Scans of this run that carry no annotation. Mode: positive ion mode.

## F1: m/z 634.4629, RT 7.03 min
m/z               RelativeIntensity
===================================
133.087           29
177.108           12
333.185           10
337.103           20
365.133           11
631.234           22
631.449           100
631.949           74
632.457           41
632.954           17

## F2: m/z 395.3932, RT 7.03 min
m/z               RelativeIntensity
===================================
133.085           28
133.102           32
145.100           49
159.116           24
195.123           100
196.124           27
199.151           18
289.287           23
377.326           64
378.329           20

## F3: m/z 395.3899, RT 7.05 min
m/z               RelativeIntensity
===================================
105.069           40
145.101           100
157.100           33
159.117           49
195.122           76
213.163           39
247.246           38
255.210           37
377.327           65
378.328           32

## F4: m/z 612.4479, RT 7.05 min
m/z               RelativeIntensity
===================================
133.086           20
337.104           21
395.365           65
396.369           32
531.385           38
600.933           17
609.438           100
609.937           70
610.441           42
610.945           17

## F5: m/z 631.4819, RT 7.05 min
m/z               RelativeIntensity
===================================
261.110           14
262.109           9
287.089           6
337.102           6
385.164           5
409.126           29
410.128           6
507.197           12
508.199           6
629.235           100

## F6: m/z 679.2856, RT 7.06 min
m/z               RelativeIntensity
===================================
142.939           5
337.105           57
338.110           11
365.135           100
366.137           31
367.142           8
557.404           10
558.396           5
676.467           5
677.353           34

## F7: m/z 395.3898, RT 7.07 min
m/z               RelativeIntensity
===================================
105.070           34
107.085           35
117.069           37
145.101           81
147.117           37
159.116           55
195.122           100
241.196           41
255.212           39
377.327           66

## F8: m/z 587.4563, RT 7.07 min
m/z               RelativeIntensity
===================================
133.086           68
144.078           45
289.167           56
480.792           32
569.321           30
578.909           100
579.413           85
581.392           37
581.899           38
584.463           33

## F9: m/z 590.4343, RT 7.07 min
m/z               RelativeIntensity
===================================
133.085           16
311.256           16
337.098           24
578.911           22
579.412           34
581.379           27
587.423           100
587.926           95
588.420           40
588.929           20

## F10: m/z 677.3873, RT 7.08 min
m/z               RelativeIntensity
===================================
131.014           4
337.105           46
338.111           7
343.151           4
365.136           100
366.141           24
536.844           4
557.393           4
558.408           4
675.466           4

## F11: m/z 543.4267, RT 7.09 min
m/z               RelativeIntensity
===================================
133.085           27
177.111           15
337.102           15
436.763           17
509.990           33
534.885           100
535.383           69
535.881           27
537.358           28
537.858           15

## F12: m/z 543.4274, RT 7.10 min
m/z               RelativeIntensity
===================================
102.066           8
133.086           18
177.111           9
276.161           8
510.003           9
534.883           100
535.386           38
535.883           13
537.360           27
537.862           18

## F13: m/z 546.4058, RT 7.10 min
m/z               RelativeIntensity
===================================
133.086           16
337.101           9
436.775           13
534.882           33
535.381           19
537.361           14
537.864           17
543.397           100
543.899           56
544.400           23

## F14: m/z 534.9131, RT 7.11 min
m/z               RelativeIntensity
===================================
102.070           53
133.087           80
254.141           56
428.262           76
523.831           69
526.366           100
526.879           69
531.826           76
532.394           58
532.848           69

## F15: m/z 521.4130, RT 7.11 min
m/z               RelativeIntensity
===================================
102.068           11
133.088           17
265.169           19
414.757           14
417.238           11
512.871           100
513.369           64
513.871           33
515.346           56
515.846           24

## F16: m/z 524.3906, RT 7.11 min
m/z               RelativeIntensity
===================================
221.138           15
243.151           12
512.872           44
513.372           75
513.874           19
515.349           54
515.849           23
521.383           100
521.884           83
522.384           36

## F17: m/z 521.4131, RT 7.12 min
m/z               RelativeIntensity
===================================
133.086           15
177.111           12
406.249           11
414.764           15
415.266           9
512.870           100
513.372           57
513.870           14
515.349           32
516.350           9

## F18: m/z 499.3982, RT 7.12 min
m/z               RelativeIntensity
===================================
133.085           14
177.112           9
392.742           17
421.190           12
490.858           100
491.359           51
491.864           13
493.337           31
493.837           11
497.370           9

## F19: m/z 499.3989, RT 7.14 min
m/z               RelativeIntensity
===================================
276.152           6
384.236           8
392.748           11
482.343           7
489.076           6
490.859           100
491.359           58
491.862           30
493.334           57
493.837           25

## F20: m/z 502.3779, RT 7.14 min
m/z               RelativeIntensity
===================================
133.087           28
421.197           23
490.859           100
491.360           49
491.860           42
493.334           82
493.839           52
499.368           93
499.869           70
500.371           31

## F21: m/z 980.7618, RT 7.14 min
m/z               RelativeIntensity
===================================
133.080           100
154.907           71
155.184           76
351.356           71
658.350           76
699.981           71
778.893           74
789.484           82
792.425           74
963.672           74

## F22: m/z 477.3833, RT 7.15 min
m/z               RelativeIntensity
===================================
133.087           9
177.115           7
370.738           8
468.845           100
469.344           52
469.850           17
470.350           9
471.321           56
471.827           19
472.331           9

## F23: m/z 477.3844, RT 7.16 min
m/z               RelativeIntensity
===================================
133.085           11
362.211           11
370.732           8
460.332           11
468.844           100
469.343           50
469.848           20
471.322           33
471.825           19
472.331           9

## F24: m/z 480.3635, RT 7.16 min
m/z               RelativeIntensity
===================================
133.086           25
468.842           85
469.348           46
469.842           27
471.322           100
471.827           65
472.329           21
477.353           40
477.859           56
478.364           38

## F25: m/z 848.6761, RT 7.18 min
m/z               RelativeIntensity
===================================
133.088           45
178.113           33
221.137           29
265.165           20
285.274           20
397.242           22
699.513           21
831.606           78
832.610           100
833.607           26

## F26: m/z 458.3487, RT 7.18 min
m/z               RelativeIntensity
===================================
254.144           20
340.210           16
446.833           36
447.336           45
447.836           20
448.326           11
449.309           100
449.810           52
450.309           30
455.341           15

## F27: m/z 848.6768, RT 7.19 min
m/z               RelativeIntensity
===================================
133.085           34
285.280           24
309.188           33
311.192           20
329.302           32
353.216           25
831.601           100
832.605           61
833.607           25
845.519           36

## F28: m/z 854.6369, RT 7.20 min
m/z               RelativeIntensity
===================================
139.988           31
218.108           27
293.180           36
301.063           26
507.258           26
687.084           26
850.628           100
851.638           83
852.452           29
852.636           58

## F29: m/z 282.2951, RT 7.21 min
m/z               RelativeIntensity
===================================
97.101            24
111.116           21
150.140           19
151.149           21
170.155           20
240.229           19
243.231           43
247.239           100
265.254           58
266.258           28

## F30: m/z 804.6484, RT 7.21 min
m/z               RelativeIntensity
===================================
133.087           27
177.110           32
221.139           24
265.166           18
285.278           25
293.181           41
311.191           30
547.403           49
787.576           100
788.580           51

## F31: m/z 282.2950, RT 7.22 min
m/z               RelativeIntensity
===================================
111.116           21
114.091           22
125.096           27
125.134           26
135.116           37
149.132           21
163.148           23
247.242           85
248.246           20
265.252           100

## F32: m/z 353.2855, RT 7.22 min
m/z               RelativeIntensity
===================================
123.115           60
129.066           63
132.960           65
194.133           63
196.013           75
199.027           90
208.112           75
309.144           70
329.165           100
335.294           78

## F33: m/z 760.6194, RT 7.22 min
m/z               RelativeIntensity
===================================
133.087           13
177.113           16
221.136           10
285.279           12
309.194           14
329.307           14
330.306           9
743.552           100
744.556           39
745.553           9

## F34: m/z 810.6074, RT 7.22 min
m/z               RelativeIntensity
===================================
129.073           59
147.121           49
299.056           57
361.185           47
407.208           47
492.380           51
641.682           55
806.615           100
807.612           92
808.613           81

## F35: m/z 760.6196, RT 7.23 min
m/z               RelativeIntensity
===================================
133.086           35
177.113           25
221.139           13
265.167           10
285.276           15
286.286           12
329.305           20
743.548           100
744.548           63
745.553           11

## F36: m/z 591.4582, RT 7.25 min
m/z               RelativeIntensity
===================================
95.084            3
411.361           100
412.364           37
413.367           7
429.374           13

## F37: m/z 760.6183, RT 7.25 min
m/z               RelativeIntensity
===================================
124.082           24
134.102           26
221.142           23
241.262           39
331.189           24
335.214           26
403.254           33
525.225           24
743.548           100
744.558           32

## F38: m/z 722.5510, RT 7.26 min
m/z               RelativeIntensity
===================================
156.135           31
220.077           29
287.147           33
301.722           29
381.103           28
437.232           28
718.562           83
719.564           100
719.992           32
720.395           30

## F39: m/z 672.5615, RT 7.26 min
m/z               RelativeIntensity
===================================
133.086           9
177.109           8
178.120           5
221.141           8
285.279           11
459.276           8
612.472           5
655.499           100
656.499           22
657.503           10

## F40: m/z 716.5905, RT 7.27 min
m/z               RelativeIntensity
===================================
133.086           47
241.251           14
265.166           24
285.276           28
329.309           19
337.114           16
503.304           18
699.526           100
700.531           37
701.528           19

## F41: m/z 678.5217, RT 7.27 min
m/z               RelativeIntensity
===================================
186.120           4
337.103           68
338.109           14
365.136           100
366.142           21
657.492           5
658.505           5
674.527           10
675.531           6
676.943           5

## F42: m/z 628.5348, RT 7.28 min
m/z               RelativeIntensity
===================================
117.089           8
133.084           12
177.112           14
221.141           10
265.165           10
285.277           13
329.307           13
611.473           100
612.474           27
613.478           11

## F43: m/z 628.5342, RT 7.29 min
m/z               RelativeIntensity
===================================
133.086           20
177.112           14
221.138           12
285.279           17
309.192           7
329.302           11
415.252           20
611.473           100
612.477           30
613.479           14

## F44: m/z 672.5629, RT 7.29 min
m/z               RelativeIntensity
===================================
133.086           44
163.073           23
177.112           38
265.166           36
285.278           43
329.304           24
459.280           42
655.499           100
656.502           58
657.499           32

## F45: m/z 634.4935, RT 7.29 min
m/z               RelativeIntensity
===================================
131.091           48
221.134           74
288.298           46
335.141           44
365.138           100
382.299           48
542.081           48
591.340           46
630.502           62
632.323           48

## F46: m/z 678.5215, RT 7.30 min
m/z               RelativeIntensity
===================================
276.993           3
337.106           51
337.207           3
338.112           13
339.115           5
364.693           3
365.135           100
366.141           28

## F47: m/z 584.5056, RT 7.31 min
m/z               RelativeIntensity
===================================
133.087           15
177.112           16
221.137           10
285.280           17
309.189           8
329.305           10
371.226           20
567.445           100
568.446           38
569.456           10

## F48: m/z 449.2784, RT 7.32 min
m/z               RelativeIntensity
===================================
103.039           9
153.133           6
201.163           6
219.116           6
312.197           7
352.046           6
367.341           6
369.298           100
370.301           28
411.360           10

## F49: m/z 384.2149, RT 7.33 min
m/z               RelativeIntensity
===================================
129.964           8
137.098           9
179.048           9
234.078           10
251.087           19
252.094           18
272.069           100
273.074           28
319.155           12
337.205           10

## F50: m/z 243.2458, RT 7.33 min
m/z               RelativeIntensity
===================================
95.083            48
101.058           58
103.075           100
109.101           46
131.107           60
135.116           48
165.164           46
167.145           50
173.149           71
225.221           52

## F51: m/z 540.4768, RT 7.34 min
m/z               RelativeIntensity
===================================
133.086           11
177.112           10
221.136           8
285.278           17
327.201           16
328.204           4
329.305           10
523.420           100
524.425           32
525.421           8

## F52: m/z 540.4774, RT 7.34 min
m/z               RelativeIntensity
===================================
133.086           20
177.111           12
221.139           5
265.163           4
285.277           14
327.202           26
329.304           14
523.421           100
524.422           35
525.425           9

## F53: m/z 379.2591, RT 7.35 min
m/z               RelativeIntensity
===================================
105.034           14
122.049           9
145.999           10
203.075           9
204.080           20
228.167           10
232.078           34
250.086           100
251.090           29
337.111           14

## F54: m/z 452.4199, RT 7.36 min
m/z               RelativeIntensity
===================================
133.086           15
177.112           7
239.149           30
285.278           6
329.301           4
395.362           5
413.377           7
435.368           100
436.370           21
437.373           7

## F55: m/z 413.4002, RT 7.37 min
m/z               RelativeIntensity
===================================
115.052           21
119.086           21
149.131           28
159.117           32
215.178           19
241.192           20
255.211           26
355.194           20
395.367           100
396.377           43

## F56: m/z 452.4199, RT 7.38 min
m/z               RelativeIntensity
===================================
133.086           19
177.111           10
221.138           4
239.149           24
240.153           5
285.280           6
413.378           4
435.367           100
436.372           29
437.372           8

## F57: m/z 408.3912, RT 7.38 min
m/z               RelativeIntensity
===================================
107.071           4
133.087           16
151.095           5
177.112           8
195.124           37
196.125           5
285.276           4
391.342           100
392.341           14
393.348           4

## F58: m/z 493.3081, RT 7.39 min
m/z               RelativeIntensity
===================================
309.172           6
366.240           6
390.200           8
391.346           9
413.323           100
414.330           16
415.327           8
449.167           8
479.391           12
491.368           7

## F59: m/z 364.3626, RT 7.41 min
m/z               RelativeIntensity
===================================
127.148           9
133.086           34
151.095           100
152.100           10
243.100           22
285.284           21
303.280           9
347.314           77
348.320           17
349.327           10

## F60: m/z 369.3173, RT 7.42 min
m/z               RelativeIntensity
===================================
113.134           24
133.102           32
150.973           25
166.003           26
201.132           25
295.096           25
335.192           27
359.739           28
367.137           100
367.332           51

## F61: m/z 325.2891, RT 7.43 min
m/z               RelativeIntensity
===================================
106.074           73
165.003           79
207.209           85
221.208           76
225.215           70
235.066           70
245.110           61
259.120           70
304.682           100
311.285           64

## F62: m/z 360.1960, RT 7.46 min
m/z               RelativeIntensity
===================================
105.008           3
105.034           48
106.035           4
159.120           4
163.076           100
164.079           16
183.099           4
250.082           4
301.149           4
344.222           4

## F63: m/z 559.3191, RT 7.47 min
m/z               RelativeIntensity
===================================
142.939           100
151.029           30
195.137           31
245.225           31
309.278           38
367.283           43
453.768           30
480.424           43
525.375           40
527.377           33

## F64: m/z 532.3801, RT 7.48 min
m/z               RelativeIntensity
===================================
133.087           10
141.073           9
177.110           9
191.964           9
239.148           19
435.368           100
436.376           19
437.371           15
452.395           43
453.398           24

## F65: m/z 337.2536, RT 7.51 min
m/z               RelativeIntensity
===================================
99.081            77
105.039           83
159.030           80
163.047           67
193.013           70
215.882           77
237.224           70
296.043           70
324.690           83
335.253           100

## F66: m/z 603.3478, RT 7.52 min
m/z               RelativeIntensity
===================================
111.040           33
265.103           32
295.210           23
331.178           28
365.136           42
367.280           39
368.271           27
483.367           100
484.379           33
499.355           26

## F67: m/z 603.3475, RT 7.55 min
m/z               RelativeIntensity
===================================
195.057           39
261.109           66
262.208           33
325.209           41
365.136           100
366.138           62
393.049           37
483.362           58
523.416           73
601.406           62

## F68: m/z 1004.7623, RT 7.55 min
m/z               RelativeIntensity
===================================
109.062           11
111.124           9
115.076           10
199.135           10
309.278           100
310.281           26
433.197           9
603.336           11
712.298           9
875.776           11

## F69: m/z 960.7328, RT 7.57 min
m/z               RelativeIntensity
===================================
109.092           7
309.279           100
310.283           21
311.284           11
323.287           7
366.176           7
913.047           9
943.648           12
944.652           9
959.101           7

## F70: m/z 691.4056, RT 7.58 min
m/z               RelativeIntensity
===================================
133.105           19
283.112           24
309.126           19
347.250           24
365.131           69
366.142           29
571.415           100
572.416           53
573.439           22
680.986           21

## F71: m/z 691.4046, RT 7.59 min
m/z               RelativeIntensity
===================================
195.057           23
221.077           24
221.137           24
239.085           41
240.093           37
347.251           22
365.135           37
571.422           100
572.421           66
589.429           22

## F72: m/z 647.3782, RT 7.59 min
m/z               RelativeIntensity
===================================
151.039           13
161.995           14
337.106           100
365.147           22
454.264           12
472.307           13
527.390           38
528.391           22
567.459           18
607.404           14

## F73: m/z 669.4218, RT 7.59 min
m/z               RelativeIntensity
===================================
221.140           8
261.211           8
276.180           8
283.261           27
365.140           9
586.489           12
589.429           100
590.433           22
591.425           8
653.479           9

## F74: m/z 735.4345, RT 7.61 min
m/z               RelativeIntensity
===================================
239.082           21
309.127           18
337.101           14
395.284           15
571.410           13
615.445           100
616.438           17
633.450           14
634.456           23
635.465           28

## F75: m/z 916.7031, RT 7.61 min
m/z               RelativeIntensity
===================================
250.912           22
309.275           27
310.279           21
321.933           33
453.953           23
543.959           21
565.967           49
657.967           27
677.977           34
789.991           100

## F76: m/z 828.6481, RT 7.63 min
m/z               RelativeIntensity
===================================
173.153           7
177.112           9
309.279           100
310.282           25
483.378           8
772.442           6
811.582           13
812.577           9
824.445           6
825.972           7

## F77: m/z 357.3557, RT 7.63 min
m/z               RelativeIntensity
===================================
105.034           31
149.134           8
153.130           8
163.075           100
163.147           9
195.174           7
205.194           7
237.218           7
303.303           12
321.316           21

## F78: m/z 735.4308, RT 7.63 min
m/z               RelativeIntensity
===================================
107.084           52
321.149           57
379.315           88
379.908           59
615.439           100
616.444           69
634.448           72
634.469           65
635.470           57
656.501           59

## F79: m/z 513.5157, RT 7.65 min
m/z               RelativeIntensity
===================================
109.102           14
221.227           7
239.237           77
240.238           19
257.247           100
258.249           17
259.253           6
275.257           14
510.345           10
511.351           6

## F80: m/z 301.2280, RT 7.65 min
m/z               RelativeIntensity
===================================
95.083            8
123.117           8
222.223           11
239.235           11
240.238           21
257.246           25
258.251           100
259.254           14
275.265           14
276.264           26

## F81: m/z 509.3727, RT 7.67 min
m/z               RelativeIntensity
===================================
133.085           44
147.117           42
239.235           99
257.246           100
293.251           42
328.693           42
339.289           58
428.341           49
441.227           47
507.342           58

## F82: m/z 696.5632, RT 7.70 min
m/z               RelativeIntensity
===================================
133.086           20
309.217           9
309.278           100
310.282           25
337.102           8
557.753           8
650.248           9
679.495           46
680.490           18
681.499           21

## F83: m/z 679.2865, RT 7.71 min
m/z               RelativeIntensity
===================================
337.104           39
338.109           6
365.136           100
366.139           21
367.143           7

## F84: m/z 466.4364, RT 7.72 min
m/z               RelativeIntensity
===================================
133.088           24
177.111           12
239.154           49
240.148           11
299.288           11
343.323           16
344.325           16
384.310           10
449.383           100
450.388           21

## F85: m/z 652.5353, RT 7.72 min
m/z               RelativeIntensity
===================================
109.098           7
133.084           12
265.157           7
309.277           71
310.281           12
337.105           100
338.107           33
339.110           12
635.474           21
637.480           12

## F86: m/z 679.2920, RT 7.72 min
m/z               RelativeIntensity
===================================
137.138           4
250.172           4
337.105           46
338.106           7
339.105           7
365.136           100
366.137           31
367.141           4
525.812           4
658.478           4

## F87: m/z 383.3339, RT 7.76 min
m/z               RelativeIntensity
===================================
128.065           41
133.998           43
135.117           40
166.996           41
340.202           43
341.180           100
355.105           41
359.181           79
381.195           69
381.429           41

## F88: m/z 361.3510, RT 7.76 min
m/z               RelativeIntensity
===================================
105.033           48
163.076           100
164.079           23
210.064           3
221.112           4
321.212           5
339.217           7

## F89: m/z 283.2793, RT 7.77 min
m/z               RelativeIntensity
===================================
121.102           35
135.118           43
139.111           52
149.132           42
153.128           38
163.148           38
167.143           31
195.176           32
247.243           100
265.252           54

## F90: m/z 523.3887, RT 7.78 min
m/z               RelativeIntensity
===================================
242.242           26
254.247           26
309.281           100
310.285           27
380.191           29
503.393           29
520.469           31
521.342           90
521.471           30
521.881           26

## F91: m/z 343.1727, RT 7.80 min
m/z               RelativeIntensity
===================================
105.033           50
163.075           100
164.078           13
289.291           6
305.242           6
322.686           5
327.177           6
327.296           6
340.396           6
341.390           8

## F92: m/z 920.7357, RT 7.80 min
m/z               RelativeIntensity
===================================
229.921           21
250.908           22
321.931           25
433.944           20
451.954           21
453.952           26
565.963           54
677.979           100
789.990           69
790.992           20

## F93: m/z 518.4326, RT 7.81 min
m/z               RelativeIntensity
===================================
227.127           51
228.132           15
243.123           11
245.138           69
246.135           18
310.276           11
313.271           100
314.276           19
483.367           52
484.370           11

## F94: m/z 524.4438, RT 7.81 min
m/z               RelativeIntensity
===================================
133.085           67
137.138           36
172.114           36
283.174           47
309.277           39
310.285           42
521.343           100
522.352           39
522.366           38
522.592           50

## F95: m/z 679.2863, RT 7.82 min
m/z               RelativeIntensity
===================================
91.053            4
261.857           3
337.105           43
338.111           11
365.136           100
366.137           20
367.146           4

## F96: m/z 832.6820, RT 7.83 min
m/z               RelativeIntensity
===================================
133.100           93
177.104           79
213.888           86
313.291           82
417.236           93
440.107           96
503.267           89
735.504           82
815.607           100
831.013           82

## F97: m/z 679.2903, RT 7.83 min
m/z               RelativeIntensity
===================================
175.117           4
337.102           47
338.107           11
345.245           4
363.126           4
365.136           100
366.138           28
367.144           4
598.485           4
675.495           4

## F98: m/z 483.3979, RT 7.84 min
m/z               RelativeIntensity
===================================
112.088           37
134.094           32
141.113           66
225.251           23
227.125           32
239.147           25
435.367           36
445.374           30
480.386           31
481.361           100

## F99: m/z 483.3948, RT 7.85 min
m/z               RelativeIntensity
===================================
112.085           25
141.114           49
171.100           50
190.116           30
227.132           68
228.133           40
239.241           32
435.369           47
480.384           28
481.367           100

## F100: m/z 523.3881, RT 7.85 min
m/z               RelativeIntensity
===================================
139.112           32
309.276           28
310.282           28
313.305           45
338.107           35
443.314           32
489.356           39
507.429           27
521.210           42
521.343           100

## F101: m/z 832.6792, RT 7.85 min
m/z               RelativeIntensity
===================================
114.137           28
133.088           29
157.999           33
177.111           28
258.960           28
262.997           28
493.351           31
798.533           31
815.605           100
816.603           53

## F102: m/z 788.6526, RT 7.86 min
m/z               RelativeIntensity
===================================
133.085           38
265.157           43
309.183           38
357.333           34
365.135           61
366.137           33
771.583           100
772.586           47
773.614           32
786.583           58

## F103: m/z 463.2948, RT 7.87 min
m/z               RelativeIntensity
===================================
117.094           9
119.084           8
187.098           8
326.196           8
357.198           8
361.318           8
383.313           100
384.318           16
385.332           12
461.343           12

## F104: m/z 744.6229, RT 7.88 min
m/z               RelativeIntensity
===================================
117.094           23
133.086           22
309.191           20
313.303           18
337.103           31
503.302           40
727.552           100
728.566           28
729.551           26
730.579           24

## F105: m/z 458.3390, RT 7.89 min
m/z               RelativeIntensity
===================================
107.064           8
151.097           19
152.096           9
361.331           100
362.330           49
363.330           14
423.340           9
455.367           15
456.360           10
456.400           13

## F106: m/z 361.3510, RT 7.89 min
m/z               RelativeIntensity
===================================
105.032           50
106.039           10
135.045           3
147.084           3
163.075           100
164.080           24
174.000           3
234.107           5
336.322           4
339.696           4

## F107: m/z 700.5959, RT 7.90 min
m/z               RelativeIntensity
===================================
133.088           64
177.113           30
265.168           19
313.311           26
337.101           40
343.155           33
357.329           25
459.274           24
683.525           100
684.530           60

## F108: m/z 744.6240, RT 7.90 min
m/z               RelativeIntensity
===================================
173.160           49
177.117           73
267.255           51
320.226           49
337.099           69
395.371           51
727.553           100
728.543           55
741.496           69
741.636           67

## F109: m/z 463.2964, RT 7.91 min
m/z               RelativeIntensity
===================================
112.993           7
179.001           6
183.134           7
231.198           6
301.242           7
327.663           7
383.313           100
384.315           8
385.318           7
430.280           7

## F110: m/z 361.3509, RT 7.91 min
m/z               RelativeIntensity
===================================
105.034           43
145.094           3
163.075           100
164.081           15
165.069           3
165.086           4
167.032           4
206.120           4

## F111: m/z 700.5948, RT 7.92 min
m/z               RelativeIntensity
===================================
117.094           18
133.083           24
163.076           45
177.111           38
309.195           23
337.105           22
353.219           18
357.337           30
683.526           100
684.529           61

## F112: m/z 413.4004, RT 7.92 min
m/z               RelativeIntensity
===================================
119.087           13
131.084           23
133.101           14
142.079           13
169.096           13
241.194           13
395.364           100
396.374           38
411.361           49
411.400           12

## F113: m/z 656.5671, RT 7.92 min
m/z               RelativeIntensity
===================================
133.085           18
177.113           10
227.162           11
309.195           14
313.307           13
415.253           13
639.505           100
640.508           30
641.508           11
653.454           10

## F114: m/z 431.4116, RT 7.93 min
m/z               RelativeIntensity
===================================
107.088           9
123.124           9
159.115           8
247.244           10
256.253           8
297.267           8
298.264           8
395.369           26
413.378           100
414.382           30

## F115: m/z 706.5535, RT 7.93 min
m/z               RelativeIntensity
===================================
105.039           4
158.078           5
267.121           4
327.238           4
355.161           4
365.135           100
366.137           27
431.234           4
457.256           4
537.554           4

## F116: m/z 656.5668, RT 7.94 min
m/z               RelativeIntensity
===================================
133.088           15
177.111           19
221.140           14
309.190           14
313.305           16
353.220           11
357.340           14
639.503           100
640.508           33
641.516           12

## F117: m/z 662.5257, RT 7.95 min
m/z               RelativeIntensity
===================================
107.086           64
112.086           57
141.113           88
145.118           57
345.232           100
383.295           57
406.250           64
579.455           100
642.518           83
660.520           67

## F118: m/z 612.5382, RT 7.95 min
m/z               RelativeIntensity
===================================
105.034           12
221.135           9
309.192           11
313.310           13
357.332           9
371.227           14
507.434           9
595.479           100
596.480           44
597.480           20

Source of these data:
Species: Homo sapiens
MS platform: maXis
Study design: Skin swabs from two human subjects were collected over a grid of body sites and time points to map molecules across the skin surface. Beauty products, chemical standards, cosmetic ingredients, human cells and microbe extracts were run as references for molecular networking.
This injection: material: skin swab
Data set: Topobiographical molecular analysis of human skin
